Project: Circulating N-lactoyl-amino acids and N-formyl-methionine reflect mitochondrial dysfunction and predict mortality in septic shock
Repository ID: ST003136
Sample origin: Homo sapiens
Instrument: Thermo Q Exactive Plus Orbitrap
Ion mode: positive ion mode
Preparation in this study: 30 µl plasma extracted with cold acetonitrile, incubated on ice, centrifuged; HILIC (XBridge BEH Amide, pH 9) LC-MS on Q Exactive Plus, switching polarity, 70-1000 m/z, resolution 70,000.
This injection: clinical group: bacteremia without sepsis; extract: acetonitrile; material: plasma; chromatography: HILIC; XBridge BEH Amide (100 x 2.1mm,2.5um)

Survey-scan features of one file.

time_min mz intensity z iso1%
1.40 74.060 1.0e6 - -
1.40 115.050 7.6e5 - -
1.40 84.044 6.2e5 - -
1.40 97.076 5.5e5 - -
1.40 125.071 4.1e5 - -
1.40 115.075 3.5e5 - -
1.40 114.066 1.8e5 - -
1.43 72.081 1.3e6 - -
1.43 116.107 8.5e5 - -
1.43 86.096 4.3e5 - -
1.44 235.180 1.3e6 - -
1.44 96.044 7.7e5 - -
1.44 110.060 4.3e5 - -
1.44 130.086 4.2e5 - -
1.44 128.071 2.2e5 - -
1.44 141.091 1.4e5 - -
1.46 81.070 1.1e6 - -
1.46 260.059 9.5e5 - -
1.46 172.133 8.5e5 - -
1.46 249.054 7.2e5 - -
1.46 142.123 5.1e5 - -
1.46 207.159 4.4e5 - -
1.46 856.585 3.2e5 - -
1.46 297.242 2.8e5 - -
1.48 92.731 9.8e5 - -
1.48 820.583 7.7e5 1 55
1.48 87.397 6.7e5 - -
1.48 848.652 4.4e5 1 47
1.48 325.248 4.3e5 - -
1.48 305.222 4.1e5 - -
1.48 846.637 3.0e5 - -
1.48 155.143 2.8e5 - -
1.48 860.615 2.7e5 - -
1.48 296.139 2.6e5 - -
1.48 262.038 2.5e5 - -
1.48 764.557 2.5e5 - -
1.48 213.160 2.4e5 - -
1.48 88.399 2.4e5 - -
1.48 330.264 1.2e5 - -
1.50 822.635 1.0e6 1 56
1.50 86.949 9.7e5 - -
1.50 174.149 7.8e5 - -
1.50 88.288 4.6e5 - -
1.50 822.598 3.6e5 - -
1.50 84.618 2.9e5 - -
1.50 824.614 2.5e5 - -
1.50 778.572 1.2e5 - -
1.52 125.000 8.5e5 - -
1.52 86.726 5.6e5 - -
1.52 778.537 4.7e5 1 58
1.52 794.568 4.2e5 1 67
1.52 221.128 3.2e5 - -
1.52 85.397 2.9e5 - -
1.52 850.666 2.1e5 - -
1.52 93.067 1.1e5 - -
1.52 209.154 8.4e4 - -
1.54 173.069 1.3e6 - -
1.54 798.598 1.2e6 1 48
1.54 766.537 1.1e6 1 43
1.54 84.060 1.0e6 - -
1.54 90.289 8.6e5 - -
1.54 189.639 6.1e5 - -
1.54 792.552 5.1e5 1 57
1.54 184.068 4.8e5 - -
1.54 87.172 4.5e5 - -
1.54 90.400 4.1e5 - -
1.54 750.543 3.8e5 - -
1.54 87.621 3.5e5 - -
1.54 122.096 2.8e5 - -
1.54 82.052 2.7e5 - -
1.54 189.890 2.4e5 - -
1.54 162.091 2.4e5 - -
1.54 85.841 2.3e5 - -
1.54 738.491 1.6e5 - -
1.54 748.527 1.5e5 - -
1.56 152.071 1.2e6 - -
1.56 742.537 1.1e6 1 43
1.56 746.604 1.1e6 1 53
1.56 247.144 7.5e5 - -
1.56 81.393 7.0e5 - -
1.56 84.731 4.7e5 - -
1.56 728.521 3.7e5 - -
1.56 87.622 3.1e5 - -
1.56 729.526 3.0e5 - -
1.56 81.504 2.7e5 - -
1.56 724.526 2.2e5 - -
1.56 153.127 2.0e5 - -
1.56 694.466 2.0e5 - -
1.56 71.072 1.4e5 - -
1.58 704.523 6.2e5 - -
1.58 196.144 5.7e5 2 25
1.58 130.065 5.5e5 - -
1.58 169.133 5.4e5 - -
1.58 159.101 5.1e5 - -
1.58 718.573 4.2e5 1 61
1.58 135.101 4.0e5 - -
1.58 193.143 3.4e5 - -
1.58 203.081 1.8e5 - -
1.58 140.011 1.4e5 - -
1.60 706.537 1.2e6 1 46
1.60 718.535 5.5e5 - -
1.60 256.300 5.4e5 - -
1.60 772.618 4.5e5 1 74
1.60 800.577 3.5e5 - -
1.60 798.563 3.5e5 - -
1.60 802.594 3.2e5 - -
1.60 91.054 2.2e5 - -
1.60 844.654 2.1e5 - -
1.60 143.107 1.7e5 - -
1.60 87.734 1.5e5 - -
1.62 776.578 1.0e6 - -
1.62 783.636 9.2e5 - -
1.62 78.173 9.1e5 - -
1.62 757.620 7.5e5 - -
1.62 125.000 7.5e5 - -
1.62 727.574 7.2e5 - -
1.62 72.081 6.7e5 - -
1.62 816.620 5.9e5 1 50
1.62 810.659 5.3e5 - -
1.62 627.534 5.1e5 - -
1.62 905.594 4.9e5 - -
1.62 506.359 4.3e5 - -
1.62 674.531 4.1e5 - -
1.62 313.226 3.6e5 - -
1.62 123.055 3.3e5 - -
1.62 818.637 3.0e5 - -
1.62 592.470 3.0e5 - -
1.62 494.361 2.7e5 - -
1.62 118.065 2.5e5 - -
1.62 842.636 2.0e5 - -
1.62 191.081 1.4e5 - -
1.62 105.070 1.2e5 - -
1.64 74.096 8.9e5 - -
1.64 466.329 3.3e5 - -
1.64 583.254 2.8e5 - -
1.64 799.667 2.2e5 - -
1.64 190.143 2.0e5 - -
1.64 808.641 1.6e5 - -
1.66 582.423 6.0e5 - -
1.66 536.371 3.4e5 - -
1.66 299.139 3.0e5 - -
1.66 566.322 2.9e5 - -
1.66 602.392 2.0e5 - -
1.66 112.051 1.6e5 - -
1.66 504.341 1.6e5 - -
1.66 152.128 1.5e5 - -
1.68 264.175 1.3e6 - -
1.68 368.279 1.0e6 1 25
1.68 98.984 6.6e5 - -
1.68 580.409 4.2e5 - -
1.68 86.096 4.1e5 - -
1.68 530.323 2.1e5 - -
1.68 130.587 1.8e5 - -
1.68 464.314 1.7e5 - -
1.70 578.392 9.6e5 1 25
1.70 104.107 9.5e5 - -
1.70 344.279 6.9e5 - -
1.70 124.083 5.7e5 - -
1.70 534.294 4.6e5 - -
1.70 438.297 3.8e5 - -
1.70 478.329 3.5e5 - -
1.70 366.263 3.5e5 - -
1.70 558.294 2.6e5 - -
1.70 130.083 2.5e5 - -
1.70 104.104 2.5e5 - -
1.70 124.334 1.9e5 - -
1.70 294.185 9.3e4 - -
1.72 342.264 1.2e6 - -
1.72 516.307 1.9e5 - -
1.72 308.201 1.0e5 - -
1.74 500.276 6.3e5 1 25
1.74 492.308 2.0e5 - -
1.76 340.248 3.2e5 - -
1.76 195.113 7.6e4 - -
1.76 178.086 7.6e4 - -
1.76 773.621 5.3e4 - -
1.78 74.096 1.1e6 - -
1.78 177.096 5.5e5 - -
1.78 476.277 5.3e5 1 25
1.78 184.060 4.8e5 - -
1.78 84.284 4.2e5 - -
1.78 875.789 3.2e5 - -
1.78 179.128 3.0e5 - -
1.78 896.769 1.8e5 - -
1.78 87.510 1.5e5 - -
1.78 100.112 1.3e5 - -
1.78 330.264 9.9e4 - -
1.78 132.044 7.1e4 - -
1.78 301.118 6.1e4 - -
1.78 139.123 5.6e4 - -
1.80 101.079 8.0e5 - -
1.80 153.078 3.8e5 - -
1.80 872.770 3.4e5 1 70
1.80 138.055 3.3e5 - -
1.80 900.800 2.2e5 1 55
1.80 786.658 2.1e5 - -
1.80 452.277 1.9e5 - -
1.80 128.107 1.8e5 - -
1.80 898.784 1.8e5 1 63
1.80 903.818 1.5e5 - -
1.80 902.816 1.4e5 - -
1.80 846.753 1.3e5 1 74
1.80 845.656 1.1e5 - -
1.80 690.562 1.1e5 - -
1.80 870.753 9.7e4 - -
1.80 747.608 7.9e4 - -
1.80 285.123 7.5e4 - -
1.80 77.949 7.0e4 - -
1.80 824.650 6.4e4 - -
1.80 355.213 6.3e4 - -
1.80 191.118 6.1e4 - -
1.82 80.049 1.1e6 1 7
1.82 404.364 7.5e5 - -
1.82 98.060 3.8e5 - -
1.82 218.129 2.1e5 - -
1.82 115.050 1.7e5 - -
1.82 157.076 1.2e5 - -
1.82 627.534 1.2e5 1 53
1.82 111.055 1.1e5 - -
1.82 282.160 1.1e5 - -
1.82 313.096 1.0e5 - -
1.82 422.327 8.1e4 - -
1.82 541.369 7.0e4 - -
1.82 243.134 5.0e4 - -
1.84 122.096 1.2e6 1 11
1.84 218.092 7.2e5 1 13
1.84 178.100 7.0e5 - -
1.84 874.785 5.2e5 - -
1.84 72.081 3.9e5 - -
1.84 144.102 2.1e5 - -
1.84 398.326 1.9e5 - -
1.84 145.076 1.4e5 - -
1.84 78.173 9.7e4 - -
1.84 101.073 8.6e4 - -
1.84 328.218 7.3e4 - -
1.84 142.086 6.0e4 - -
1.84 924.799 5.7e4 - -
1.84 170.071 5.5e4 - -
1.84 120.081 4.5e4 - -
1.84 246.068 4.4e4 - -
1.86 243.055 6.8e5 - -
1.86 225.999 5.8e5 1 9
1.86 370.295 3.9e5 1 24
1.86 86.060 2.5e5 - -
1.86 192.160 2.5e5 - -
1.86 876.799 2.4e5 - -
1.86 213.098 1.7e5 - -
1.86 506.361 1.4e5 - -
1.86 372.311 1.3e5 - -
1.86 915.811 1.1e5 - -
1.86 97.040 9.8e4 - -
1.86 584.258 9.4e4 - -
1.86 199.144 8.7e4 - -
1.86 257.094 8.5e4 - -
1.86 552.403 7.8e4 - -
1.86 592.469 6.9e4 - -
1.86 725.556 6.9e4 - -
1.86 155.107 6.8e4 - -
1.86 329.005 6.2e4 - -
1.86 141.102 6.1e4 - -
1.86 154.086 5.9e4 - -
1.86 201.100 5.5e4 - -
1.86 112.076 5.5e4 - -
1.86 316.114 5.2e4 - -
1.86 206.067 4.7e4 - -
1.86 870.667 4.3e4 - -
1.86 85.028 4.3e4 - -
1.88 187.144 1.0e6 1 11
1.88 102.091 4.7e5 - -
1.88 137.071 4.7e5 - -
1.88 394.295 1.1e5 - -
1.88 303.101 9.1e4 - -
1.88 573.374 8.9e4 - -
1.88 494.361 7.0e4 - -
1.88 846.667 6.5e4 - -
1.88 138.091 6.2e4 - -
1.88 358.295 5.7e4 - -
1.88 186.058 5.5e4 - -
1.88 118.068 5.0e4 - -
1.90 129.066 6.4e5 1 11
1.90 144.982 1.8e5 - -
1.90 173.071 1.7e5 - -
1.90 356.279 1.6e5 - -
1.90 200.997 1.2e5 - -
1.90 582.296 8.8e4 - -
1.90 197.001 8.3e4 - -
1.90 897.771 7.7e4 - -
1.90 263.163 7.0e4 - -
1.90 581.238 6.8e4 - -
1.90 182.081 6.7e4 - -
1.90 926.815 5.9e4 - -
1.90 534.317 5.6e4 - -
1.90 145.134 5.5e4 - -
1.90 582.245 5.1e4 - -
1.90 132.102 5.1e4 - -
1.90 720.590 4.8e4 - -
1.92 480.345 8.5e5 1 30
1.92 87.055 3.4e5 - -
1.92 562.327 2.1e5 1 35
1.92 848.769 1.6e5 1 70
1.92 158.060 1.4e5 - -
1.92 877.804 1.2e5 1 40
1.92 551.389 1.0e5 - -
1.92 283.122 5.2e4 - -
1.94 432.280 5.3e5 - -
1.94 582.424 4.1e5 - -
1.94 297.138 1.6e5 - -
1.94 200.103 1.3e5 - -
1.94 126.012 9.6e4 - -
1.94 532.338 6.6e4 - -
1.94 797.623 5.8e4 - -
1.96 175.087 9.1e5 1 12
1.96 239.149 5.8e5 1 12
1.96 226.180 3.7e5 - -
1.96 566.321 3.4e5 1 36
1.96 262.159 3.0e5 - -
1.96 225.069 2.6e5 - -
1.96 300.202 2.6e5 - -
1.96 256.175 2.2e5 - -
1.96 560.311 1.7e5 - -
1.96 223.054 1.5e5 - -
1.96 477.310 1.3e5 - -
1.96 590.322 8.4e4 - -
1.96 302.244 8.2e4 - -
1.96 584.311 5.1e4 - -
1.96 136.062 4.8e4 - -
1.98 344.228 3.2e5 - -
1.98 524.329 1.4e5 - -
1.98 261.065 9.6e4 - -
1.98 283.175 9.5e4 - -
1.98 355.220 8.8e4 - -
1.98 258.218 7.6e4 - -
1.98 146.980 7.0e4 - -
1.98 157.975 6.5e4 - -
1.98 916.814 5.8e4 - -
1.98 161.019 4.8e4 - -
2.00 388.254 4.4e5 1 20
2.00 244.185 1.2e5 - -
2.00 604.408 8.4e4 - -
2.00 208.114 7.4e4 - -
2.00 96.044 4.9e4 - -
2.02 143.082 7.8e5 - -
2.02 195.123 4.9e5 1 13
2.02 230.186 2.5e5 - -
2.02 185.120 2.3e5 - -
2.02 344.279 2.3e5 - -
2.02 357.236 1.3e5 - -
2.02 101.071 1.1e5 - -
2.02 298.097 7.9e4 - -
2.02 561.314 7.7e4 - -
2.02 101.060 6.2e4 - -
2.02 673.528 5.5e4 - -
2.02 133.086 5.3e4 - -
2.04 143.118 4.0e5 - -
2.04 168.123 1.7e5 - -
2.04 560.329 1.0e5 - -
2.04 165.066 8.5e4 - -
2.04 227.175 6.9e4 - -
2.04 462.267 4.6e4 - -
2.06 243.182 1.2e6 - -
2.06 207.110 7.7e5 - -
2.06 125.107 7.4e5 1 10
2.06 476.306 5.4e5 - -
2.06 151.097 4.8e5 - -
2.06 186.126 2.3e5 - -
2.06 429.073 1.8e5 - -
2.06 648.380 1.1e5 - -
2.06 89.060 8.1e4 - -
2.06 228.121 8.1e4 - -
2.06 478.311 5.8e4 - -
2.08 118.086 9.9e5 1 8
2.08 170.118 9.3e5 1 11
2.08 233.165 3.8e5 1 23
2.08 564.359 3.7e5 1 36
2.08 608.385 2.6e5 1 37
2.08 223.084 1.9e5 - -
2.08 652.411 1.8e5 1 34
2.08 433.283 1.1e5 - -
2.08 627.534 1.0e5 1 56
2.08 337.142 8.9e4 - -
2.08 79.021 8.3e4 - -
2.08 145.061 8.1e4 - -
2.08 87.398 7.5e4 - -
2.08 472.276 7.2e4 - -
2.08 245.050 5.0e4 - -
2.08 217.106 4.8e4 - -
2.08 780.457 4.8e4 - -
2.08 72.044 4.5e4 - -
2.10 163.087 1.2e6 1 10
2.10 173.129 5.4e5 1 12
2.10 86.096 3.0e5 - -
2.10 604.354 1.5e5 1 44
2.10 366.264 9.9e4 - -
2.10 314.147 9.3e4 - -
2.10 265.204 9.3e4 - -
2.10 905.592 8.8e4 - -
2.10 131.118 7.9e4 - -
2.10 512.361 7.4e4 - -
2.10 399.748 6.3e4 - -
2.10 167.118 6.1e4 - -
